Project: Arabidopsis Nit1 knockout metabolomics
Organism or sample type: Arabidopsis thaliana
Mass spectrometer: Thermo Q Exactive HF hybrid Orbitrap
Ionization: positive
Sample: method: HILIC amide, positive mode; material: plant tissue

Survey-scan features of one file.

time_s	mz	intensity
227	109.1013	1.1e6
228	282.1550	8.5e6
228	378.1762	8.2e6
228	406.2076	5.8e6
228	85.0649	3.9e6
228	571.4726	3.9e6
228	760.5128	3.8e6
228	233.0593	3.3e6
228	310.1499	2.8e6
228	282.0975	2.5e6
228	573.4884	2.3e6
228	762.5277	2.0e6
228	199.0966	1.6e6
228	140.0343	1.5e6
228	263.0950	1.4e6
228	103.0755	1.4e6
228	141.0547	1.3e6
228	312.1655	1.2e6
228	549.4883	1.2e6
228	139.0584	1.1e6
228	575.5042	1.1e6
228	348.1656	1.1e6
228	98.9843	1.0e6
228	252.1093	7.8e6
228	558.1909	1.7e6
228	310.1862	1.5e6
228	432.2595	1.3e6
228	124.0395	2.3e6
228	154.0500	1.7e6
229	61.0399	1.1e6
231	100.0758	8.6e6
231	146.0636	3.1e6
231	230.1026	2.1e6
231	130.1591	1.6e6
231	361.1497	1.0e6
231	163.1330	2.0e6
233	124.0395	8.3e6
234	85.0649	2.6e6
234	144.9823	3.7e6
234	353.1922	2.9e6
234	409.1837	2.1e6
234	425.1576	1.9e6
234	174.1127	1.6e6
234	303.0844	1.0e6
235	130.1592	1.4e6
235	85.0649	2.6e6
235	143.0817	2.0e6
236	88.0758	3.2e6
238	113.0598	1.3e6
239	118.0652	2.1e6
239	131.0493	2.7e6
240	104.1071	1.8e6
242	146.0635	2.6e6
242	92.0370	1.0e6
242	131.0493	8.4e6
242	381.0950	7.1e6
242	361.1691	6.0e6
242	162.0551	5.9e6
242	365.1211	4.2e6
242	103.0543	2.9e6
242	118.0652	2.6e6
242	314.1455	1.9e6
242	343.0885	1.7e6
242	130.1592	1.7e6
242	323.1638	1.7e6
242	427.1371	1.3e6
242	411.1629	1.1e6
246	148.0605	1.6e6
246	170.1177	5.4e6
247	118.0653	2.3e6
247	411.1056	7.9e6
247	130.1591	1.7e6
248	188.1283	2.7e6
248	135.1017	7.1e6
248	319.1368	2.2e6
248	335.1106	1.9e6
248	342.2126	1.7e6
251	127.0391	4.2e6
251	130.1592	1.8e6
252	189.1276	1.3e6
254	289.0557	7.8e6
254	127.0391	6.2e6
254	144.9823	5.3e6
254	306.1187	4.1e6
254	538.2289	1.3e6
254	280.1394	1.2e6
254	270.1187	1.0e6
254	130.1592	2.0e6
255	118.0652	2.1e6
256	380.1919	3.8e6
256	207.1382	2.2e6
256	503.3218	1.8e6
257	236.1130	1.0e6
258	146.9805	2.6e6
258	379.0962	2.0e6
258	782.5692	1.5e6
258	243.1229	1.5e6
258	191.1027	1.3e6
258	225.1122	1.2e6
258	92.0370	1.1e6
